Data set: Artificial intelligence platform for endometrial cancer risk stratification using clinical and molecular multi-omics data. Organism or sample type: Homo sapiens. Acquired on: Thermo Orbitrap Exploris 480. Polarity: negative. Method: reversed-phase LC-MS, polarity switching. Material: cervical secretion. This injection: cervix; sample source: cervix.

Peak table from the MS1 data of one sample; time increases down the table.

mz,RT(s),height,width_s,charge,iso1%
353.208,362,3.3e5,5,-,-
183.103,363,9.0e5,5,1,12
344.244,363,5.8e5,11,-,-
391.245,363,5.5e5,5,1,24
637.289,363,4.6e5,5,1,42
404.265,363,3.8e5,6,-,-
223.110,363,1.3e6,4,1,11
364.226,363,4.4e5,5,1,24
171.103,364,2.1e6,7,1,9
141.020,364,4.5e5,10,-,-
200.129,364,3.8e5,7,-,-
419.258,365,2.2e6,3,1,23
173.118,365,7.3e5,4,-,-
199.134,365,5.8e5,9,-,-
164.072,365,4.2e5,5,-,-
197.079,366,1.6e6,4,1,9
180.031,366,8.1e5,4,-,-
360.196,366,6.1e5,4,-,-
333.185,366,5.7e5,4,-,-
735.898,366,5.1e5,4,2,85
83.025,367,2.1e6,4,-,-
201.113,367,1.3e6,4,-,-
253.107,367,5.1e5,5,-,-
192.066,367,4.7e5,4,-,-
245.079,367,3.9e5,3,-,-
125.097,367,3.6e5,4,-,-
343.169,367,9.4e5,4,1,19
179.108,367,7.7e5,4,-,-
185.118,367,6.4e5,5,-,-
211.076,368,5.7e5,4,-,-
361.166,368,5.6e5,3,-,-
103.040,369,1.1e6,8,-,-
660.290,369,8.4e5,3,2,69
541.265,369,7.8e5,4,1,31
1011.864,369,3.5e5,4,3,152
245.049,369,3.4e5,5,-,-
152.035,369,6.5e5,3,-,-
207.139,369,4.0e5,3,-,-
493.244,369,3.4e5,5,1,30
132.923,370,8.8e5,9,-,-
554.218,370,5.7e5,4,1,24
149.061,370,3.6e5,4,-,-
301.129,370,3.3e5,4,-,-
195.066,371,1.8e6,4,1,10
197.020,371,9.1e5,4,-,-
539.250,371,7.8e5,4,1,30
126.996,371,4.3e5,6,-,-
225.056,371,3.9e5,3,-,-
197.118,371,3.9e5,5,-,-
313.119,373,1.8e6,4,1,18
443.171,373,1.5e6,3,1,27
103.040,373,1.1e6,8,-,-
385.223,373,9.4e5,3,-,-
373.022,373,8.6e5,4,1,20
73.029,373,6.3e5,7,-,-
268.068,373,3.6e5,4,-,-
419.258,373,3.4e6,4,1,24
159.103,373,3.7e5,5,-,-
346.260,374,7.9e5,6,1,23
477.212,374,5.3e5,4,-,-
471.115,374,4.6e5,4,1,32
213.023,374,4.3e5,5,-,-
825.427,374,4.3e5,3,3,123
513.261,374,4.2e5,8,1,27
431.258,375,1.6e6,16,1,23
1165.574,375,5.3e5,4,2,112
777.048,376,6.6e5,4,3,80
246.981,376,3.4e5,5,-,-
215.129,377,2.3e6,3,1,16
237.111,377,4.5e5,4,-,-
617.322,378,1.4e6,14,1,32
299.026,379,5.9e5,4,-,-
225.113,379,4.1e5,4,-,-
842.945,379,3.9e5,4,2,98
443.171,379,2.1e6,6,1,30
171.139,379,1.2e6,4,-,-
183.103,380,1.2e6,4,1,10
163.076,380,7.1e5,5,-,-
418.256,380,4.3e5,6,-,-
139.113,380,3.3e5,4,-,-
346.296,381,1.1e6,4,1,28
96.970,381,9.8e5,85,-,-
615.306,381,6.5e5,5,1,37
143.050,381,6.0e5,4,-,-
119.947,381,4.2e5,75,-,-
264.991,381,3.5e5,6,-,-
221.082,381,1.4e6,4,1,19
327.154,381,1.4e6,4,-,-
234.038,381,8.7e5,4,-,-
369.228,381,7.0e5,5,-,-
414.226,381,6.0e5,3,-,-
217.048,381,5.8e5,3,-,-
310.163,381,5.5e5,4,-,-
313.067,381,4.3e5,3,-,-
113.926,381,3.9e5,24,-,-
321.111,381,3.7e5,3,-,-
324.179,382,3.1e6,4,1,19
225.150,382,2.9e6,4,1,15
300.135,382,7.6e5,3,-,-
346.161,382,7.4e5,4,-,-
224.166,382,6.8e5,3,-,-
181.160,382,4.4e5,3,-,-
243.160,382,4.2e5,4,-,-
226.181,382,4.2e5,5,-,-
406.182,382,4.2e5,3,-,-
507.341,382,4.0e5,3,1,37
775.679,382,4.0e5,4,-,-
115.076,383,3.0e6,11,-,-
429.119,383,1.3e6,4,1,23
472.285,383,1.3e6,11,1,23
132.923,383,9.6e5,13,-,-
117.929,383,8.5e5,41,-,-
352.224,383,6.1e5,5,-,-
431.228,383,4.7e5,4,-,-
316.188,383,4.0e5,3,-,-
286.202,383,3.8e5,3,-,-
484.733,383,3.4e5,6,2,62
98.939,383,5.6e5,44,-,-
249.113,383,5.3e5,7,-,-
408.193,383,3.8e5,5,-,-
358.224,383,3.3e5,8,-,-
858.434,384,8.0e5,3,2,92
166.051,384,5.2e5,5,-,-
515.286,384,4.4e5,3,-,-
419.258,385,2.4e6,4,1,26
103.040,385,1.0e6,9,-,-
491.741,385,4.3e5,4,2,73
263.107,385,3.3e5,3,-,-
346.260,385,1.0e6,5,1,22
227.129,385,9.7e5,4,-,-
357.222,385,7.3e5,7,-,-
296.187,385,4.7e5,4,-,-
179.071,386,6.2e5,4,-,-
183.139,386,4.2e5,5,-,-
173.118,386,4.1e5,6,-,-
379.167,386,3.7e5,4,-,-
437.055,387,3.6e5,4,1,19
213.150,388,8.3e5,5,1,14
413.200,389,2.4e6,5,1,22
369.174,389,1.2e6,6,1,19
371.201,389,1.1e6,4,1,19
200.129,389,4.5e5,8,-,-
139.076,389,3.3e5,3,-,-
192.043,389,1.1e6,5,2,23
407.075,389,4.5e5,5,1,28
327.181,389,3.5e5,5,-,-
318.099,389,3.3e5,5,-,-
215.129,390,3.7e5,4,-,-
417.192,391,7.3e5,3,1,24
197.118,391,6.3e5,3,-,-
615.306,391,4.4e5,5,-,-
199.134,391,1.0e6,5,1,13
188.111,391,6.8e5,5,-,-
353.233,391,5.2e5,4,-,-
343.155,391,4.7e5,4,-,-
292.228,392,1.6e6,6,1,21
299.186,392,7.8e5,4,1,20
418.256,392,6.2e5,4,-,-
255.070,392,5.7e5,5,1,16
129.092,393,1.2e6,4,-,-
331.176,393,8.6e5,4,-,-
411.237,393,5.4e5,5,-,-
219.066,394,2.4e6,4,1,14
211.134,394,1.6e6,8,-,-
487.197,394,5.7e5,7,1,31
117.929,395,6.7e5,8,-,-
324.218,395,5.7e5,5,1,20
472.285,395,9.1e5,4,-,-
226.181,395,7.2e5,3,-,-
368.244,396,7.3e5,4,1,27
237.113,396,4.4e5,3,-,-
343.077,397,1.6e6,3,1,16
217.085,397,1.2e6,4,-,-
425.080,397,6.3e5,3,-,-
306.076,397,6.3e5,9,-,-
263.628,397,4.7e5,6,2,28
283.134,397,4.1e5,4,-,-
346.053,397,3.9e5,5,-,-
530.310,397,3.8e5,4,-,-
329.062,397,3.7e5,3,-,-
453.169,397,2.2e6,7,1,24
176.144,397,1.2e6,3,1,17
465.249,397,1.1e6,4,1,34
298.166,397,1.0e6,3,1,21
324.070,397,4.1e5,4,-,-
151.113,397,3.6e5,4,-,-
102.932,397,3.3e5,56,-,-
166.051,397,3.2e5,4,-,-
159.975,398,7.1e5,56,-,-
120.013,398,6.3e5,8,-,-
437.245,398,4.6e5,12,-,-
401.187,398,4.1e5,5,-,-
311.186,398,4.0e5,5,-,-
500.241,398,3.7e5,15,-,-
257.049,398,3.7e5,5,-,-
229.144,399,1.8e6,4,1,16
101.934,399,1.2e6,23,1,7
253.144,399,2.8e6,4,1,16
141.092,399,1.1e6,5,1,12
335.148,399,6.0e5,4,-,-
338.122,399,5.3e5,4,-,-
243.953,399,3.4e5,39,-,-
221.118,400,1.9e6,3,1,16
223.134,400,1.9e6,5,1,16
365.227,400,6.9e5,5,-,-
511.291,400,6.1e5,5,1,38
457.150,401,2.0e6,3,1,28
211.095,401,8.0e5,4,-,-
393.261,401,4.4e5,3,-,-
256.192,401,1.1e6,3,1,17
613.359,401,6.3e5,4,1,29
492.406,401,5.0e5,3,-,-
280.061,401,3.3e5,3,-,-
390.286,402,1.7e6,5,1,24
249.098,402,1.0e6,5,-,-
346.260,402,8.3e5,4,1,24
186.113,402,7.7e5,9,-,-
374.255,402,7.0e5,3,-,-
207.051,402,6.1e5,4,-,-
384.239,402,5.1e5,5,-,-
194.940,402,4.3e5,8,-,-
631.240,402,3.4e5,4,-,-
306.207,402,3.3e5,17,-,-
398.283,403,3.6e6,6,1,25
127.001,403,2.6e6,13,-,-
297.047,403,2.4e6,3,-,-
425.302,403,2.2e6,5,1,23
308.223,403,1.6e6,5,1,19
388.270,403,1.5e6,11,-,-
904.620,403,1.2e6,6,1,43
351.145,403,1.1e6,4,1,23
290.212,403,1.0e6,4,-,-
310.239,403,9.7e5,6,1,19
231.103,403,7.5e5,4,-,-
430.282,403,6.5e5,5,-,-
326.234,403,6.4e5,11,-,-
368.244,403,6.2e5,4,-,-
172.958,403,5.9e5,7,-,-
484.326,403,5.9e5,6,1,29
207.139,403,5.0e5,4,-,-
267.108,403,3.9e5,4,-,-
291.124,403,3.3e5,3,-,-
103.040,403,1.3e6,26,-,-
394.296,403,1.0e6,4,1,28
112.986,403,8.7e5,74,-,-
171.027,403,7.4e5,7,-,-
411.286,403,5.5e5,5,-,-
452.337,403,4.3e5,4,-,-
298.047,403,4.1e5,3,-,-
319.203,403,3.8e5,3,-,-
409.217,403,3.5e5,6,-,-
387.026,404,1.4e6,109,-,-
273.044,404,9.1e5,6,1,29
315.181,404,5.8e5,5,-,-
277.181,404,5.6e5,7,-,-
176.929,404,4.9e5,7,-,-
154.947,404,4.2e5,5,-,-
157.012,404,3.4e5,9,-,-
172.098,404,3.3e5,8,-,-
292.228,404,2.9e6,7,1,19
329.233,404,1.3e6,7,-,-
143.991,404,9.4e5,139,-,-
215.165,404,7.7e5,3,-,-
173.118,404,5.3e5,5,-,-
241.144,404,5.1e5,6,-,-
276.943,404,4.6e5,9,-,-
328.249,405,1.7e6,9,1,22
305.023,405,1.5e6,114,1,15
428.276,405,1.3e6,8,1,23
198.150,405,1.1e6,7,-,-
449.162,405,8.4e5,5,-,-
321.218,405,7.5e5,6,-,-
389.274,405,4.3e5,10,-,-
603.330,405,3.8e5,19,-,-
285.207,405,3.4e5,14,-,-
74.025,406,1.3e6,78,-,-
223.020,406,1.1e6,79,-,-
291.007,406,6.4e5,43,-,-
455.013,406,4.7e5,40,-,-
464.278,406,4.2e5,4,-,-
289.180,406,3.7e5,4,-,-
546.304,406,3.4e5,4,-,-
72.009,406,3.3e5,17,-,-
420.250,407,3.5e6,4,1,25
464.301,407,3.1e6,4,1,27
96.960,407,2.6e6,5,-,-
396.227,407,2.0e6,4,1,30
294.244,407,1.7e6,5,1,21
410.222,407,1.6e6,3,-,-
497.266,407,1.5e6,3,-,-
358.260,407,1.0e6,7,-,-
623.309,407,1.0e6,19,-,-
358.994,407,6.6e5,8,-,-
737.558,407,6.0e5,3,1,62
386.254,407,5.7e5,11,-,-
469.029,407,5.4e5,114,-,-
93.562,407,4.1e5,3,-,-
551.032,407,3.2e5,9,-,-
330.265,407,3.5e6,4,1,21
390.286,407,3.0e6,4,1,20
437.240,407,2.1e6,4,1,27
142.020,407,1.1e6,186,-,-
373.010,407,8.1e5,39,-,-
120.012,407,7.7e5,3,-,-
348.231,407,4.4e5,5,-,-
358.946,407,4.2e5,11,-,-
347.012,407,4.1e5,31,-,-
185.118,408,1.9e6,4,-,-
191.108,408,9.9e5,3,-,-
376.270,408,8.0e5,5,-,-
252.114,408,7.5e5,4,-,-
73.029,408,7.4e5,163,-,-
366.241,408,6.0e5,3,-,-
364.226,408,3.3e5,7,-,-
240.058,408,3.4e6,4,-,-
601.327,408,3.4e6,21,1,37
241.056,408,2.9e6,4,-,-
283.134,408,2.8e6,4,1,22
253.111,408,9.6e5,3,-,-
200.129,408,9.1e5,3,-,-
393.261,408,9.0e5,4,-,-
233.103,408,7.8e5,4,-,-
309.101,408,6.9e5,5,-,-
241.039,408,4.9e5,3,-,-
299.026,408,4.3e5,3,-,-
230.986,408,3.3e5,7,-,-
374.291,409,1.3e6,4,1,24
177.092,409,6.2e5,3,-,-
309.170,409,5.5e5,5,-,-
326.141,409,5.3e5,9,-,-
287.186,409,4.9e5,3,-,-
226.181,409,4.4e5,3,-,-
332.996,409,4.2e5,15,-,-
96.960,410,2.5e6,42,-,-
244.137,410,6.2e5,9,-,-
311.666,410,4.8e5,14,-,-
121.029,410,3.5e6,47,-,-
323.222,410,4.9e5,4,-,-
141.092,410,4.8e5,3,-,-
229.144,411,4.1e5,5,-,-
624.311,411,3.6e5,13,-,-
252.073,412,2.8e6,4,1,11
280.061,412,2.2e6,4,1,16
174.002,412,8.1e5,30,-,-
335.223,412,4.6e5,5,-,-
325.202,412,6.3e5,5,-,-
213.149,412,6.1e5,5,-,-
496.304,412,3.9e5,5,-,-
187.134,413,1.5e6,3,1,9
374.327,413,4.7e5,4,-,-
369.174,414,1.9e6,6,1,23
274.192,414,9.3e5,4,1,19
498.343,414,8.9e5,9,1,30
570.341,414,4.9e5,6,1,37
126.905,414,3.4e5,5,-,-
165.092,414,2.5e6,5,1,11
319.110,414,1.8e6,7,-,-
200.129,414,8.5e5,4,-,-
170.119,414,5.8e5,4,-,-
247.095,414,4.9e5,5,-,-
365.227,415,6.8e5,5,-,-
321.107,415,5.6e5,7,1,34
391.245,415,5.3e5,5,1,21
445.187,415,3.9e5,3,-,-
155.027,416,2.1e6,3,1,9
103.040,416,1.0e6,7,-,-
163.076,416,2.8e6,3,1,11
627.374,416,3.5e5,5,1,36
245.079,416,3.4e5,3,-,-
277.181,417,1.4e6,5,1,19
422.230,417,6.5e5,4,1,26
473.218,417,5.3e5,3,-,-
251.165,417,5.0e5,5,-,-
265.141,417,3.3e5,3,-,-
243.160,418,2.6e6,4,1,13
309.171,418,2.0e6,4,1,19
443.197,418,1.9e6,4,1,33
383.176,418,1.6e6,4,1,27
390.286,418,1.1e6,5,-,-
506.193,418,8.4e5,4,1,26
479.174,418,4.5e5,3,-,-
324.218,418,4.4e5,7,-,-
353.233,418,4.4e5,7,1,25
514.284,418,3.3e5,5,-,-
154.063,418,1.7e6,3,-,-
223.170,418,1.6e6,4,1,14
223.134,418,5.4e5,5,-,-
443.156,418,4.7e5,5,-,-
111.081,418,3.9e5,3,-,-
355.249,418,3.3e5,3,-,-
292.189,419,6.0e5,3,-,-
267.160,419,5.3e5,4,-,-
272.093,419,4.3e5,3,-,-
225.111,420,2.5e6,3,1,12
495.296,420,1.1e6,4,-,-
199.134,420,7.5e5,5,-,-
201.149,420,3.9e5,3,-,-
228.085,420,3.7e5,3,-,-
319.202,420,3.5e5,4,-,-
269.085,420,6.7e5,5,-,-
